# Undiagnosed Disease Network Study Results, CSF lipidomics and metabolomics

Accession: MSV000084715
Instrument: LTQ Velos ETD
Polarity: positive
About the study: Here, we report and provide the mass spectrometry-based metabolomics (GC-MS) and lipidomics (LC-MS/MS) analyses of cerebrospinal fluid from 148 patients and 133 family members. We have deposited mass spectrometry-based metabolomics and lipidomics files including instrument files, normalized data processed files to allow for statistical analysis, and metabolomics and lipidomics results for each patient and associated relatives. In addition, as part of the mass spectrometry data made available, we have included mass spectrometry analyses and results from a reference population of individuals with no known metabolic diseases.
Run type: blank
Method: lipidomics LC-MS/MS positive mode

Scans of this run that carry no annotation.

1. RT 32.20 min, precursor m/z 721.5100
269.085, 13;
401.177, 12;
403.040, 14;
447.243, 13;
472.878, 13;
489.352, 15;
509.304, 13;
517.181, 14;
531.333, 26;
533.371, 17;
535.334, 17;
545.281, 17;
579.204, 14;
585.303, 45;
586.113, 23;
591.355, 37;
595.416, 50;
621.369, 15;
627.715, 13;
632.364, 13;
636.097, 35;
637.262, 15;
639.372, 14;
643.443, 16;
647.531, 20;
660.540, 17;
661.398, 100;
663.212, 20;
675.508, 32;
685.400, 21;
686.407, 22;
691.626, 14;
694.562, 21;
702.979, 88;
703.619, 55;
704.525, 32

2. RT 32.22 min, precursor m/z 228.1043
88.095, 4;
97.081, 12;
98.104, 2;
107.987, 3;
109.029, 3;
112.049, 21;
114.120, 13;
124.051, 6;
125.095, 3;
126.038, 3;
129.003, 8;
136.100, 2;
138.093, 11;
139.183, 2;
142.976, 2;
143.939, 6;
145.880, 12;
148.163, 6;
152.012, 14;
154.103, 4;
156.100, 4;
167.123, 5;
168.047, 57;
169.111, 39;
170.083, 75;
171.096, 9;
175.105, 4;
182.123, 52;
184.083, 4;
186.037, 52;
187.037, 16;
192.160, 57;
193.076, 45;
200.217, 5;
210.037, 100;
211.154, 39

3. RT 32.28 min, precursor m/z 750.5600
152.197, 43;
177.841, 40;
178.911, 56;
357.149, 68;
357.183, 52;
357.744, 42;
371.164, 58;
398.246, 41;
576.523, 53;
692.283, 67;
726.982, 44;
750.563, 100

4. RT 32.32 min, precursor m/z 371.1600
111.137, 10;
122.850, 29;
129.034, 38;
133.134, 11;
137.139, 11;
147.004, 29;
158.934, 31;
179.182, 9;
181.060, 20;
187.015, 9;
191.142, 10;
195.070, 16;
197.053, 20;
209.097, 29;
211.178, 21;
223.126, 18;
235.126, 13;
239.126, 19;
241.221, 28;
255.165, 23;
259.240, 91;
268.226, 37;
269.169, 19;
283.136, 37;
286.012, 11;
289.162, 53;
297.244, 35;
311.073, 46;
311.968, 26;
313.185, 30;
325.311, 12;
335.298, 9;
352.287, 13;
353.248, 100;
354.345, 24;
355.092, 35

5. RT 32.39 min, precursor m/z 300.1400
97.065, 10;
98.060, 5;
102.123, 2;
110.994, 24;
112.006, 6;
117.035, 7;
128.151, 9;
152.043, 18;
155.168, 4;
165.997, 4;
184.109, 9;
203.081, 10;
212.159, 8;
212.971, 4;
224.248, 8;
225.234, 15;
226.281, 12;
236.297, 15;
238.072, 3;
239.138, 23;
240.033, 13;
240.985, 11;
242.255, 12;
245.033, 39;
247.265, 8;
255.279, 8;
270.919, 7;
273.158, 5;
282.122, 100;
283.140, 80

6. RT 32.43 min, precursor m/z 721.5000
367.313, 4;
373.222, 4;
443.286, 6;
445.296, 5;
449.248, 5;
459.303, 7;
477.348, 4;
487.509, 4;
489.335, 5;
503.458, 7;
515.265, 5;
531.472, 6;
533.325, 7;
549.423, 4;
561.135, 4;
573.342, 4;
585.319, 7;
586.076, 4;
591.335, 9;
595.311, 10;
603.258, 4;
633.391, 10;
636.328, 9;
637.067, 5;
643.532, 8;
647.392, 9;
661.426, 25;
663.312, 15;
664.600, 4;
675.614, 5;
685.695, 11;
687.453, 4;
702.619, 9;
703.672, 20;
704.632, 10;
721.491, 100

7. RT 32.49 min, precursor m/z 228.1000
86.085, 6;
88.106, 7;
97.026, 4;
98.039, 6;
100.111, 6;
111.841, 6;
122.129, 12;
126.045, 5;
128.077, 5;
132.086, 3;
133.931, 4;
136.169, 4;
137.985, 3;
139.067, 10;
139.849, 6;
151.037, 9;
151.970, 3;
154.125, 8;
160.151, 3;
164.990, 5;
167.960, 45;
170.075, 53;
174.182, 3;
182.137, 36;
184.141, 4;
185.065, 10;
186.006, 16;
187.028, 20;
192.082, 50;
193.041, 22;
193.909, 4;
198.099, 7;
210.161, 100;
211.119, 71;
223.103, 10;
226.052, 4

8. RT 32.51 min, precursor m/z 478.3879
241.226, 9;
293.174, 6;
297.336, 10;
309.216, 7;
319.259, 8;
336.167, 7;
342.084, 11;
343.097, 100;
347.146, 17;
348.021, 11;
349.125, 22;
357.324, 9;
361.211, 7;
363.224, 6;
365.232, 8;
378.816, 9;
390.250, 8;
391.340, 19;
393.315, 18;
397.036, 8;
403.394, 8;
404.301, 12;
405.159, 19;
415.317, 11;
418.232, 43;
419.213, 52;
420.248, 25;
421.186, 13;
436.212, 9;
437.182, 12;
442.267, 9;
443.222, 17;
449.174, 7;
459.424, 6;
460.296, 100;
461.195, 72

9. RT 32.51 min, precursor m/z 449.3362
92.030, 33;
95.085, 46;
97.101, 59;
101.018, 31;
104.992, 51;
109.102, 38;
123.042, 65;
123.117, 76;
139.021, 42;
149.132, 39;
169.086, 34;
193.079, 40;
230.869, 33;
237.114, 29;
331.264, 42;
332.412, 34;
335.179, 45;
337.231, 49;
341.079, 37;
346.269, 46;
361.273, 63;
364.127, 42;
389.230, 100;
391.217, 41;
410.718, 37;
431.272, 35;
431.314, 91

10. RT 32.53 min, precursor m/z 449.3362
123.075, 8;
192.925, 5;
221.202, 7;
223.068, 4;
225.233, 5;
239.259, 4;
249.211, 7;
262.973, 6;
265.208, 8;
277.144, 7;
291.095, 8;
313.019, 10;
317.153, 4;
319.221, 6;
333.256, 6;
335.228, 8;
348.954, 11;
359.245, 4;
361.321, 33;
362.314, 5;
364.074, 7;
367.184, 8;
375.305, 12;
386.317, 5;
387.361, 4;
389.197, 66;
390.201, 8;
391.291, 15;
403.413, 10;
405.389, 5;
408.266, 6;
413.003, 13;
414.150, 4;
431.301, 100;
432.357, 16;
440.379, 28

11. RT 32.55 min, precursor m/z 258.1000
74.032, 2;
98.009, 2;
100.077, 3;
102.110, 2;
109.091, 3;
110.119, 2;
127.963, 11;
130.047, 2;
154.032, 4;
157.944, 3;
164.031, 5;
170.179, 3;
173.048, 7;
180.153, 2;
181.070, 2;
184.117, 6;
188.870, 4;
195.114, 4;
197.027, 2;
198.120, 14;
198.944, 8;
199.994, 2;
201.191, 11;
210.120, 3;
211.935, 3;
216.150, 10;
218.052, 5;
219.962, 3;
222.182, 4;
223.223, 14;
226.154, 7;
230.174, 10;
239.189, 3;
240.048, 49;
241.060, 100;
247.944, 2

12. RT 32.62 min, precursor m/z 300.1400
114.101, 12;
136.971, 10;
139.053, 22;
164.142, 13;
165.037, 44;
168.065, 16;
183.151, 30;
183.982, 14;
195.165, 15;
212.021, 38;
213.956, 12;
215.200, 30;
220.002, 30;
241.169, 16;
246.151, 7;
250.104, 24;
257.246, 11;
265.240, 17;
276.983, 10;
283.205, 100

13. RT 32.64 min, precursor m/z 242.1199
112.048, 14;
113.018, 7;
114.098, 3;
121.107, 2;
123.151, 2;
137.067, 2;
142.055, 2;
154.066, 5;
155.941, 3;
160.046, 4;
164.008, 4;
166.056, 3;
167.138, 2;
168.051, 9;
169.048, 32;
177.124, 2;
178.167, 4;
180.163, 3;
181.064, 9;
181.932, 100;
183.099, 9;
184.213, 13;
185.055, 3;
195.200, 2;
196.149, 16;
197.223, 8;
197.985, 7;
199.162, 5;
200.089, 19;
204.034, 5;
206.164, 10;
207.024, 3;
212.993, 7;
214.060, 9;
224.128, 76;
225.136, 33

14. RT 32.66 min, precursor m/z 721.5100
105.895, 22;
123.042, 71;
137.058, 46;
195.100, 49;
197.077, 43;
211.095, 40;
237.108, 31;
251.129, 30;
253.106, 24;
253.139, 27;
255.119, 41;
269.140, 42;
311.144, 40;
313.164, 26;
341.793, 26;
357.148, 65;
361.884, 24;
371.163, 100;
372.167, 44;
385.180, 32;
413.792, 24;
433.101, 22;
435.170, 25;
595.340, 59;
614.623, 28;
661.444, 37;
706.804, 32

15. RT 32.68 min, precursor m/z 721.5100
343.108, 20;
359.207, 18;
373.018, 23;
419.257, 16;
443.239, 34;
459.309, 16;
461.319, 16;
477.237, 46;
517.298, 23;
531.302, 18;
533.531, 24;
535.232, 18;
545.288, 16;
585.131, 24;
586.014, 26;
589.258, 21;
591.254, 72;
595.275, 51;
633.102, 47;
635.626, 23;
636.279, 61;
637.040, 24;
639.271, 21;
643.523, 16;
647.347, 47;
658.354, 17;
661.443, 100;
663.351, 59;
675.479, 24;
677.028, 22;
684.778, 18;
685.612, 31;
686.583, 30;
702.798, 69;
703.583, 94;
704.330, 43

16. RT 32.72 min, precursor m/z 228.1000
99.116, 3;
108.925, 5;
110.069, 14;
111.090, 7;
114.148, 2;
122.103, 5;
123.137, 12;
125.083, 3;
126.989, 5;
138.006, 12;
139.142, 9;
140.083, 5;
141.992, 8;
151.196, 12;
152.155, 13;
165.948, 1;
168.038, 54;
169.096, 17;
170.021, 37;
171.843, 8;
174.101, 1;
175.054, 3;
181.211, 9;
182.208, 44;
186.167, 30;
186.964, 28;
193.219, 34;
194.200, 7;
198.233, 2;
205.157, 3;
209.018, 11;
210.065, 100;
211.137, 63;
225.111, 4

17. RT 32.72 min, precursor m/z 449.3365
97.101, 28;
104.992, 39;
109.101, 35;
120.938, 28;
121.992, 28;
123.041, 50;
123.081, 55;
123.116, 44;
137.096, 33;
150.930, 28;
151.151, 28;
187.218, 25;
200.152, 27;
283.294, 32;
335.179, 42;
342.773, 30;
361.304, 43;
387.327, 33;
387.449, 33;
389.230, 64;
430.358, 32;
431.315, 100;
432.148, 40

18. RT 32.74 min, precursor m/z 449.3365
122.986, 7;
177.125, 4;
213.081, 5;
255.117, 4;
263.191, 6;
295.251, 5;
307.232, 5;
309.285, 4;
313.054, 7;
319.204, 5;
327.371, 4;
329.112, 4;
333.186, 4;
335.183, 11;
337.164, 6;
349.244, 7;
361.256, 22;
362.215, 5;
365.255, 6;
366.950, 5;
375.298, 9;
387.215, 4;
389.283, 51;
391.326, 16;
392.135, 5;
393.095, 8;
403.229, 10;
405.103, 6;
408.449, 4;
413.282, 9;
414.229, 4;
421.373, 6;
431.279, 100;
432.287, 18;
433.120, 4;
440.406, 11

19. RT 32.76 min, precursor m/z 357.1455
121.019, 6;
123.026, 7;
136.950, 23;
173.211, 6;
181.142, 13;
183.047, 8;
193.076, 5;
196.986, 26;
198.961, 5;
209.060, 60;
211.111, 6;
223.026, 9;
225.089, 17;
227.175, 10;
237.199, 6;
239.293, 10;
241.135, 7;
247.215, 9;
265.076, 33;
265.718, 5;
267.130, 6;
269.099, 27;
271.232, 6;
283.052, 65;
297.162, 21;
298.101, 10;
299.093, 12;
311.160, 13;
313.186, 7;
315.197, 17;
316.314, 12;
321.250, 18;
323.209, 5;
329.231, 6;
339.109, 100;
340.215, 13

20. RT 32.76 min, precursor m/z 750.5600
106.947, 58;
145.899, 68;
158.104, 73;
167.963, 71;
298.948, 66;
311.188, 71;
406.122, 70;
477.714, 66;
643.563, 70;
656.661, 67;
688.050, 72;
692.306, 93;
750.569, 100

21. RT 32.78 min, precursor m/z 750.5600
392.319, 13;
422.253, 12;
448.476, 11;
462.283, 15;
524.124, 21;
545.404, 12;
548.565, 14;
559.578, 13;
603.717, 13;
614.020, 37;
615.180, 24;
620.660, 11;
630.588, 12;
631.469, 11;
633.157, 13;
660.643, 14;
661.439, 12;
662.496, 19;
665.037, 69;
665.709, 14;
666.513, 19;
674.766, 11;
676.541, 11;
687.526, 15;
690.388, 44;
691.405, 40;
692.417, 82;
693.328, 16;
697.472, 13;
706.503, 11;
714.563, 22;
715.614, 18;
716.558, 22;
732.664, 100;
733.516, 25;
741.336, 15

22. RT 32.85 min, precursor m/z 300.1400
97.029, 9;
98.080, 19;
106.080, 7;
109.096, 11;
109.953, 13;
126.145, 5;
138.930, 20;
140.028, 12;
166.109, 7;
166.891, 30;
179.956, 20;
184.173, 8;
237.197, 21;
239.150, 21;
241.033, 6;
245.134, 46;
247.074, 5;
252.085, 15;
254.276, 13;
257.031, 8;
264.072, 4;
265.334, 8;
282.236, 94;
283.222, 100;
284.177, 39

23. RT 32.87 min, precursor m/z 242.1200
88.080, 2;
98.105, 15;
107.916, 2;
122.078, 2;
123.093, 3;
125.078, 3;
129.005, 4;
137.009, 8;
139.144, 4;
142.050, 9;
143.109, 5;
145.106, 2;
150.034, 6;
151.126, 2;
156.113, 11;
159.001, 3;
160.071, 5;
165.173, 7;
166.156, 3;
169.043, 19;
181.974, 100;
183.038, 33;
184.005, 10;
196.158, 14;
197.975, 2;
199.067, 6;
200.102, 40;
201.089, 3;
207.104, 5;
210.017, 6;
213.138, 2;
214.173, 4;
221.982, 5;
223.182, 7;
224.097, 77;
225.234, 30

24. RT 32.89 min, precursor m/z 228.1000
83.979, 11;
93.022, 3;
95.108, 8;
96.081, 2;
100.051, 5;
110.108, 20;
114.048, 13;
115.105, 7;
124.038, 4;
125.100, 2;
128.028, 6;
133.933, 4;
142.090, 2;
146.940, 2;
150.107, 5;
151.031, 3;
152.087, 3;
153.139, 8;
154.200, 18;
155.195, 5;
157.963, 7;
164.963, 5;
167.185, 14;
168.079, 42;
169.161, 25;
170.092, 100;
180.899, 5;
185.889, 22;
186.867, 36;
193.080, 8;
198.238, 7;
198.932, 3;
200.099, 6;
210.179, 88;
211.186, 66;
222.193, 3

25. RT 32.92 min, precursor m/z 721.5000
123.042, 60;
126.012, 20;
142.032, 22;
174.192, 20;
195.099, 30;
197.077, 48;
236.194, 23;
239.127, 28;
250.176, 23;
255.120, 66;
269.133, 24;
284.062, 29;
305.822, 21;
310.952, 22;
357.146, 90;
371.162, 100;
372.167, 57;
373.150, 19;
385.179, 25;
386.173, 22;
455.252, 31;
520.977, 20;
595.332, 34;
661.448, 44

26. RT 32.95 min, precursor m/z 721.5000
327.200, 11;
373.211, 11;
383.064, 11;
385.204, 14;
387.106, 15;
401.097, 15;
419.300, 14;
429.238, 11;
443.243, 13;
475.186, 18;
489.348, 15;
533.342, 15;
573.582, 11;
585.068, 19;
586.076, 19;
591.190, 61;
595.188, 51;
603.392, 13;
605.207, 14;
607.248, 14;
633.565, 29;
635.646, 17;
636.269, 41;
636.993, 15;
639.245, 15;
647.322, 27;
660.804, 26;
661.434, 100;
663.034, 35;
675.422, 21;
677.323, 13;
685.366, 17;
686.528, 11;
702.472, 37;
703.507, 86;
704.603, 23

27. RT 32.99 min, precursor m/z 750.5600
267.052, 11;
373.226, 15;
403.237, 14;
472.121, 16;
505.306, 15;
520.248, 15;
548.321, 11;
574.378, 12;
576.397, 11;
577.319, 16;
605.594, 12;
613.375, 16;
614.350, 30;
615.129, 12;
618.539, 17;
632.386, 19;
633.916, 19;
662.670, 41;
663.346, 61;
664.445, 18;
665.280, 59;
666.206, 16;
668.620, 15;
672.527, 12;
676.489, 21;
690.328, 60;
691.202, 37;
692.355, 46;
693.206, 39;
704.470, 16;
714.434, 20;
715.507, 27;
723.554, 11;
732.410, 100;
733.465, 38;
741.710, 11

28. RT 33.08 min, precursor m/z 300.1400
99.991, 5;
112.121, 7;
114.091, 10;
130.121, 7;
180.034, 12;
212.957, 18;
220.119, 8;
222.056, 4;
236.037, 4;
240.100, 36;
241.096, 22;
245.094, 10;
258.135, 3;
264.077, 11;
265.141, 19;
282.152, 27;
283.155, 100

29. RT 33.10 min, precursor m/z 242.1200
96.016, 2;
98.044, 14;
104.041, 12;
109.076, 3;
112.109, 8;
123.024, 2;
124.165, 3;
126.051, 2;
140.164, 3;
141.094, 4;
142.083, 5;
150.053, 2;
153.040, 4;
154.148, 5;
156.012, 5;
157.902, 3;
159.979, 2;
167.054, 2;
168.139, 5;
168.995, 22;
170.065, 2;
175.052, 2;
181.948, 100;
182.999, 18;
184.041, 19;
193.986, 2;
196.215, 15;
199.899, 35;
200.936, 4;
206.183, 8;
207.080, 3;
213.120, 5;
222.992, 7;
224.176, 74;
225.077, 34;
242.117, 7

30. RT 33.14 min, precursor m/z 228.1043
88.022, 7;
88.882, 2;
95.033, 3;
100.011, 3;
107.015, 5;
114.028, 6;
114.977, 3;
123.121, 7;
124.096, 31;
125.105, 5;
126.053, 14;
142.031, 3;
149.897, 2;
151.011, 6;
152.029, 5;
153.188, 5;
154.034, 9;
164.980, 8;
167.088, 3;
168.028, 46;
169.038, 30;
169.980, 57;
182.113, 16;
183.131, 9;
184.083, 3;
186.160, 23;
187.002, 30;
192.198, 43;
193.182, 19;
194.096, 5;
197.111, 2;
198.115, 3;
200.158, 10;
209.056, 3;
210.185, 100;
211.150, 64

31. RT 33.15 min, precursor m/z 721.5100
123.042, 69;
137.057, 53;
181.084, 39;
186.844, 18;
193.084, 27;
195.100, 29;
197.078, 48;
203.020, 19;
204.924, 19;
211.092, 23;
241.156, 20;
255.120, 37;
311.268, 19;
313.171, 19;
357.146, 52;
358.149, 26;
371.162, 100;
372.164, 49;
385.180, 45;
396.705, 22;
469.192, 27;
595.342, 31;
613.022, 20;
616.043, 18;
624.309, 22;
661.422, 30;
710.276, 24

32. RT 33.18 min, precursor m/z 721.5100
386.796, 20;
419.251, 20;
443.299, 16;
473.276, 14;
477.252, 17;
489.445, 17;
491.358, 15;
493.064, 27;
507.308, 15;
519.285, 16;
529.354, 14;
531.342, 30;
533.418, 21;
559.404, 14;
585.184, 34;
586.091, 22;
589.329, 16;
591.305, 27;
595.392, 48;
603.537, 15;
629.428, 14;
633.321, 34;
636.290, 54;
647.428, 35;
659.387, 22;
660.533, 15;
661.443, 100;
663.352, 24;
664.367, 18;
675.463, 22;
685.559, 31;
686.610, 16;
687.407, 18;
702.664, 40;
703.588, 88;
704.548, 22

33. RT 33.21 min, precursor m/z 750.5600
124.857, 79;
128.874, 97;
193.872, 91;
198.849, 85;
212.185, 83;
217.245, 84;
224.155, 94;
288.933, 71;
669.652, 100;
718.439, 73;
750.571, 98

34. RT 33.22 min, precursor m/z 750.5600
283.035, 21;
349.425, 14;
357.096, 16;
430.265, 22;
431.300, 19;
434.332, 15;
461.284, 15;
472.473, 14;
475.363, 13;
478.392, 20;
492.294, 14;
529.258, 21;
591.515, 21;
614.189, 65;
615.160, 16;
646.528, 22;
662.489, 17;
663.367, 29;
665.352, 51;
666.054, 29;
672.511, 19;
676.712, 32;
687.482, 21;
689.718, 16;
690.606, 93;
691.920, 100;
692.658, 46;
703.985, 16;
704.604, 19;
708.558, 19;
709.203, 13;
714.556, 31;
715.425, 36;
732.097, 32;
732.769, 82;
733.670, 36

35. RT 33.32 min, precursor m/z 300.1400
105.013, 16;
113.045, 30;
128.169, 44;
140.168, 5;
155.067, 24;
156.108, 9;
156.982, 15;
168.111, 8;
169.173, 6;
170.183, 21;
179.152, 34;
216.775, 11;
219.113, 26;
227.272, 11;
240.156, 45;
242.148, 17;
245.137, 25;
256.079, 13;
281.315, 13;
282.259, 100;
283.264, 58

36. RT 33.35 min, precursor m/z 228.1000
95.056, 3;
97.130, 5;
98.008, 3;
109.086, 9;
111.918, 8;
124.114, 6;
133.948, 3;
138.037, 7;
139.016, 3;
140.040, 5;
142.094, 9;
143.130, 2;
150.078, 5;
153.975, 5;
155.835, 6;
157.102, 5;
163.843, 2;
165.122, 10;
167.032, 7;
168.056, 62;
169.059, 40;
170.023, 46;
171.138, 7;
175.099, 9;
182.097, 17;
183.144, 3;
186.162, 27;
187.013, 29;
192.115, 15;
193.172, 10;
198.122, 6;
200.103, 12;
205.018, 9;
210.067, 100;
211.123, 85;
224.033, 5

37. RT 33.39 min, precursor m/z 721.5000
101.962, 20;
107.967, 23;
123.042, 32;
126.142, 22;
135.953, 23;
137.056, 34;
173.163, 23;
181.083, 54;
182.803, 20;
190.855, 22;
195.099, 51;
197.077, 55;
204.891, 20;
211.094, 35;
216.014, 23;
255.119, 36;
293.357, 26;
295.141, 24;
322.260, 24;
322.711, 22;
357.145, 69;
371.162, 100;
373.165, 30;
385.181, 35;
433.193, 24;
497.471, 24;
565.034, 22;
595.335, 38;
605.371, 27;
661.445, 26

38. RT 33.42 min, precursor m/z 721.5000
254.986, 13;
261.047, 11;
307.104, 13;
329.100, 11;
373.095, 18;
385.185, 13;
387.162, 21;
399.210, 12;
475.376, 13;
489.350, 14;
506.767, 11;
517.257, 11;
531.130, 35;
547.416, 12;
549.353, 13;
578.064, 10;
585.128, 28;
586.023, 23;
591.328, 56;
595.282, 34;
605.286, 15;
633.353, 20;
635.592, 15;
636.547, 52;
647.371, 27;
660.732, 14;
661.501, 100;
663.484, 44;
665.407, 11;
675.439, 16;
685.345, 11;
686.520, 15;
694.447, 13;
702.824, 27;
703.485, 69;
704.430, 34

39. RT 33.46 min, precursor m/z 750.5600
211.004, 16;
327.307, 15;
355.000, 12;
444.790, 11;
479.233, 12;
546.369, 12;
563.458, 10;
586.592, 14;
605.211, 22;
607.329, 14;
614.246, 20;
615.064, 32;
619.125, 12;
620.418, 33;
623.283, 18;
636.473, 16;
662.494, 13;
663.475, 25;
665.122, 55;
666.137, 11;
669.164, 13;
678.174, 12;
684.703, 11;
687.745, 24;
690.449, 66;
691.296, 35;
692.275, 100;
693.163, 15;
697.046, 15;
704.618, 14;
715.531, 33;
720.575, 31;
723.541, 12;
731.497, 20;
732.592, 88;
733.524, 49

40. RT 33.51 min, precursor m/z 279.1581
149.023, 100;
279.158, 3
